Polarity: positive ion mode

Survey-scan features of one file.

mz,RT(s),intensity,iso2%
371.281,1056,2.4e1,-
484.474,1056,2.3e1,-
147.985,1056,2.3e1,-
102.088,1056,1.9e1,-
529.445,1056,1.9e1,-
664.642,1056,5.4e1,-
129.989,1056,3.2e1,-
473.345,1056,2.7e1,-
380.331,1056,1.7e1,-
680.673,1057,4.8e1,-
141.138,1057,2.7e1,-
273.173,1057,2.5e1,-
265.966,1057,6.0e1,-
619.578,1057,4.2e1,-
700.670,1057,2.5e1,-
687.659,1057,2.1e1,-
326.870,1057,1.1e1,-
660.637,1058,5.8e1,-
560.515,1058,4.2e1,-
599.532,1058,3.9e1,-
401.931,1058,1.6e1,-
602.554,1058,5.7e1,-
158.963,1058,4.2e1,-
586.504,1058,3.5e1,-
506.463,1058,3.0e1,-
135.003,1058,1.9e1,-
336.307,1058,1.3e1,-
226.952,1059,6.4e1,-
591.554,1059,5.0e1,-
631.585,1059,4.9e1,-
565.530,1059,4.7e1,-
665.626,1059,4.6e1,-
640.655,1059,3.3e1,-
555.557,1059,3.2e1,-
217.107,1059,3.0e1,-
798.156,1059,2.4e1,-
678.675,1059,5.3e1,-
581.562,1059,5.3e1,-
615.546,1059,4.9e1,-
706.698,1059,4.0e1,-
729.643,1059,2.1e1,-
454.380,1059,2.0e1,-
661.476,1059,2.0e1,-
596.609,1060,6.5e1,-
540.534,1060,5.6e1,-
672.620,1060,5.4e1,-
647.608,1060,4.3e1,-
522.491,1060,3.7e1,-
669.597,1060,3.2e1,-
619.435,1060,2.9e1,-
661.650,1060,2.8e1,-
625.519,1060,2.8e1,-
473.358,1060,2.2e1,-
380.338,1060,2.2e1,-
504.441,1060,1.8e1,-
658.614,1060,5.7e1,-
609.597,1060,5.2e1,-
629.552,1060,4.3e1,-
445.312,1060,3.3e1,-
699.639,1060,3.0e1,-
341.273,1060,1.8e1,-
735.731,1060,1.7e1,-
541.558,1060,1.7e1,-
549.508,1061,5.1e1,-
694.494,1061,3.8e1,-
401.286,1061,3.6e1,-
265.964,1061,3.6e1,-
587.518,1061,3.6e1,-
710.639,1061,3.0e1,-
653.664,1061,2.7e1,-
695.615,1061,2.5e1,-
570.476,1061,2.5e1,-
507.461,1061,2.2e1,-
517.437,1061,1.9e1,-
735.495,1061,1.3e1,-
595.584,1061,5.5e1,-
642.579,1061,4.8e1,-
635.616,1061,4.7e1,-
510.484,1061,4.5e1,-
598.610,1061,3.4e1,-
533.475,1061,3.0e1,-
492.445,1061,1.9e1,-
475.377,1061,1.3e1,-
630.584,1062,6.7e1,-
651.634,1062,4.3e1,-
573.508,1062,3.9e1,-
561.498,1062,3.8e1,-
487.368,1062,3.3e1,-
696.626,1062,3.2e1,-
716.713,1062,2.4e1,-
717.696,1062,2.0e1,-
476.407,1062,1.2e1,-
664.652,1062,6.4e1,-
686.641,1062,4.6e1,-
763.532,1062,4.3e1,-
716.680,1062,4.2e1,-
694.477,1062,3.9e1,-
534.498,1062,3.7e1,-
560.502,1062,3.7e1,-
721.684,1062,1.9e1,-
579.552,1063,6.0e1,-
603.550,1063,5.9e1,-
581.576,1063,5.3e1,-
563.519,1063,5.2e1,-
551.525,1063,4.8e1,-
719.541,1063,4.4e1,-
553.548,1063,3.6e1,-
556.561,1063,3.4e1,-
655.570,1063,3.3e1,-
542.436,1063,1.7e1,-
638.643,1063,6.1e1,-
588.541,1063,5.8e1,-
656.594,1063,5.0e1,-
357.259,1063,4.5e1,-
508.479,1063,4.3e1,-
537.499,1063,3.7e1,-
730.695,1063,3.3e1,-
558.499,1063,2.2e1,-
513.389,1063,1.6e1,-
562.523,1064,6.3e1,-
554.563,1064,5.8e1,-
510.497,1064,4.0e1,-
385.292,1064,3.4e1,-
570.591,1064,3.2e1,-
509.486,1064,2.6e1,-
719.699,1064,2.4e1,-
273.165,1064,2.3e1,-
546.489,1064,4.6e1,-
629.566,1064,4.6e1,-
484.378,1064,2.9e1,-
550.528,1065,6.4e1,-
536.509,1065,6.2e1,-
616.566,1065,6.1e1,-
538.521,1065,5.8e1,-
575.512,1065,5.5e1,-
548.509,1065,5.2e1,-
553.538,1065,5.1e1,-
589.537,1065,4.7e1,-
561.503,1065,4.2e1,-
571.477,1065,3.4e1,-
641.571,1065,3.4e1,-
506.459,1065,2.7e1,-
762.611,1065,2.1e1,-
601.526,1065,6.2e1,-
676.666,1065,5.7e1,-
633.600,1065,5.1e1,-
574.511,1065,4.5e1,-
663.642,1065,3.6e1,-
643.583,1065,3.6e1,-
584.607,1065,3.5e1,-
406.321,1065,3.1e1,-
625.629,1065,3.1e1,-
313.232,1065,2.9e1,-
523.491,1065,2.9e1,-
765.523,1065,2.8e1,-
339.343,1065,2.7e1,-
649.631,1066,5.5e1,-
672.621,1066,5.2e1,-
599.519,1066,4.3e1,-
526.522,1066,3.8e1,-
507.450,1066,3.0e1,-
691.501,1066,2.6e1,-
623.525,1066,2.1e1,-
732.727,1066,1.9e1,-
515.421,1066,1.7e1,-
662.654,1066,5.5e1,-
521.473,1066,2.6e1,-
755.669,1066,2.4e1,-
704.703,1067,4.4e1,-
496.479,1067,2.7e1,-
497.479,1067,2.6e1,-
493.448,1068,1.9e1,-
482.815,1069,4.8e1,-
272.887,1070,5.5e1,-
158.003,1070,5.7e1,-
240.887,1070,3.8e1,-
520.722,1070,2.8e1,-
403.800,1070,2.7e1,-
187.957,1070,2.3e1,-
356.825,1070,2.2e1,-
358.813,1071,4.9e1,-
370.826,1071,4.5e1,-
114.968,1071,3.9e1,-
458.734,1071,3.1e1,-
283.911,1071,3.1e1,-
127.967,1071,2.6e1,-
163.994,1071,2.3e1,-
608.628,1071,2.1e1,-
130.010,1071,2.2e1,-
102.015,1071,1.7e1,-
409.770,1072,1.1e1,-
239.887,1072,6.0e1,-
139.466,1072,1.6e1,-
254.917,1073,6.6e1,-
245.866,1073,4.4e1,-
396.738,1073,4.2e1,-
212.884,1073,3.5e1,-
397.741,1073,2.8e1,-
313.814,1073,6.1e1,-
353.832,1073,5.9e1,-
253.910,1074,6.4e1,-
174.956,1074,4.3e1,-
354.829,1074,4.2e1,-
133.929,1074,3.8e1,-
370.833,1074,3.7e1,-
160.957,1074,2.2e1,-
175.954,1074,2.8e1,-
260.889,1074,2.8e1,-
479.712,1074,1.9e1,-
156.967,1075,4.5e1,-
129.950,1075,2.0e1,-
108.963,1075,1.8e1,-
125.963,1075,1.7e1,-
143.040,1075,1.3e1,-
475.730,1075,1.2e1,-
145.930,1076,5.0e1,-
137.987,1076,2.9e1,-
271.890,1076,2.5e1,-
183.980,1076,2.5e1,-
130.011,1077,2.1e1,-
176.969,1077,1.4e1,-
112.958,1077,6.7e1,-
142.962,1077,5.4e1,-
404.794,1077,1.2e1,-
122.964,1077,1.2e1,-
112.018,1078,3.4e1,-
147.969,1079,6.2e1,-
169.980,1079,5.9e1,-
480.716,1079,2.5e1,-
176.974,1079,2.3e1,-
247.871,1079,1.3e1,-
172.951,1079,1.6e1,-
112.014,1080,4.4e1,-
110.520,1080,4.4e1,-
304.887,1080,4.1e1,-
299.904,1080,3.6e1,-
285.889,1080,2.4e1,-
155.987,1080,2.4e1,-
109.020,1080,1.5e1,-
103.958,1080,1.1e1,-
156.969,1080,4.9e1,-
180.988,1080,1.4e1,-
136.465,1080,1.2e1,-
156.965,1081,2.8e1,-
130.006,1081,1.8e1,-
512.823,1081,2.9e1,-
187.955,1081,1.3e1,-
148.468,1081,1.3e1,-
259.889,1082,6.3e1,-
270.887,1082,2.6e1,-
294.857,1082,1.9e1,-
275.885,1082,5.0e1,-
217.863,1082,2.1e1,-
100.505,1082,1.5e1,-
275.890,1083,5.4e1,-
184.983,1084,2.8e1,-
300.894,1084,1.5e1,-
242.889,1084,1.4e1,-
117.964,1084,1.0e1,-
169.976,1084,3.2e1,-
131.974,1085,2.5e1,-
244.879,1085,2.4e1,-
144.980,1085,1.8e1,-
102.011,1085,1.7e1,-
131.934,1085,1.3e1,-
152.993,1085,1.2e1,-
125.967,1085,1.0e1,-
276.893,1085,2.9e1,-
406.793,1085,2.0e1,-
289.892,1085,1.2e1,-
453.783,1086,4.2e1,-
359.809,1086,9.9e0,-
318.790,1086,3.5e1,-
509.717,1086,2.8e1,-
127.451,1086,1.1e1,-
453.776,1087,3.7e1,-
140.995,1087,1.6e1,-
276.901,1087,2.8e1,-
512.826,1087,2.0e1,-
131.977,1088,2.1e1,-
153.956,1088,9.9e0,-
263.867,1088,4.1e1,-
244.873,1088,3.1e1,-
361.799,1088,1.9e1,-
183.978,1088,1.5e1,-
127.455,1088,1.1e1,-
115.968,1089,5.4e1,-
363.790,1091,5.8e1,-
117.933,1091,2.2e1,-
100.509,1091,1.8e1,-
230.890,1091,1.3e1,-
217.857,1092,1.9e1,-
262.863,1092,1.6e1,-
143.963,1093,4.7e1,-
100.929,1093,9.5e0,-
247.865,1094,2.4e1,-
241.890,1094,2.1e1,-
305.889,1094,1.9e1,-
143.958,1095,4.9e1,-
318.797,1095,2.4e1,-
100.510,1095,2.2e1,-
140.957,1096,1.7e1,-
171.997,1096,1.4e1,-
218.868,1096,2.1e1,-
256.898,1096,1.8e1,-
236.945,1096,1.0e1,-
139.965,1097,6.7e1,-
304.892,1097,1.9e1,-
126.970,1097,1.8e1,-
108.962,1097,1.6e1,-
159.967,1098,5.2e1,-
115.969,1098,3.9e1,-
435.716,1098,1.0e1,-
100.507,1099,1.3e1,-
112.017,1100,1.2e1,-
117.935,1101,2.8e1,-
155.988,1102,1.0e1,-
100.930,1102,1.7e1,-
304.883,1103,1.7e1,-
146.939,1103,1.7e1,-
102.013,1103,1.2e1,-
182.981,1104,5.1e1,-
154.988,1104,3.8e1,-
256.885,1104,1.6e1,-
112.952,1104,1.3e1,-
512.826,1104,1.3e1,-
186.957,1105,5.1e1,-
363.789,1105,3.0e1,-
318.798,1105,1.3e1,-
111.969,1106,2.5e1,-
100.936,1106,1.9e1,-
107.948,1106,1.4e1,-
262.861,1106,1.1e1,-
143.958,1106,4.3e1,-
158.000,1107,1.4e1,-
117.938,1108,3.7e1,-
146.942,1108,2.0e1,-
453.782,1109,1.6e1,-
140.953,1109,1.3e1,-
408.794,1110,3.2e1,-
235.869,1110,1.3e1,-
406.786,1110,1.0e1,-
111.974,1110,2.1e1,-
304.890,1110,1.4e1,-
114.968,1111,2.7e1,-
182.976,1112,3.1e1,-
158.005,1112,1.5e1,-
135.946,1112,2.6e1,-
241.883,1112,2.5e1,-
263.871,1113,3.5e1,-
159.967,1113,3.3e1,-
217.862,1113,1.0e1,-
131.932,1114,1.1e1,-
186.959,1115,4.7e1,-
146.939,1115,2.1e1,-
100.931,1115,1.5e1,-
143.961,1116,4.4e1,-
408.782,1116,2.0e1,-
156.969,1116,1.0e1,-
145.931,1117,4.0e1,-
112.955,1117,1.1e1,-
142.964,1118,3.8e1,-
163.941,1118,1.5e1,-
102.020,1118,1.0e1,-
115.967,1119,1.3e1,-
246.862,1120,4.1e1,-
263.861,1120,2.3e1,-
112.959,1120,1.5e1,-
117.938,1120,4.3e1,-
408.778,1120,1.6e1,-
139.023,1121,1.1e1,-
146.935,1121,3.4e1,-
140.999,1122,1.2e1,-
100.934,1123,2.8e1,-
139.966,1123,3.3e1,-
111.968,1123,1.4e1,-
158.008,1123,1.2e1,-
142.962,1124,3.7e1,-
117.935,1124,4.8e1,-
235.867,1124,1.3e1,-
111.972,1126,1.5e1,-
143.962,1126,4.1e1,-
163.945,1126,1.2e1,-
139.962,1127,3.1e1,-
145.934,1128,4.8e1,-
182.971,1128,1.8e1,-
107.955,1128,1.8e1,-
258.884,1129,3.6e1,-
139.966,1130,2.9e1,-
408.793,1130,1.9e1,-
195.914,1130,1.7e1,-
107.951,1133,1.9e1,-
114.969,1133,1.6e1,-
100.932,1134,2.1e1,-
146.938,1134,3.6e1,-
163.940,1134,1.7e1,-
111.968,1135,1.1e1,-
139.965,1136,2.1e1,-
135.944,1137,4.6e1,-
146.935,1137,3.0e1,-
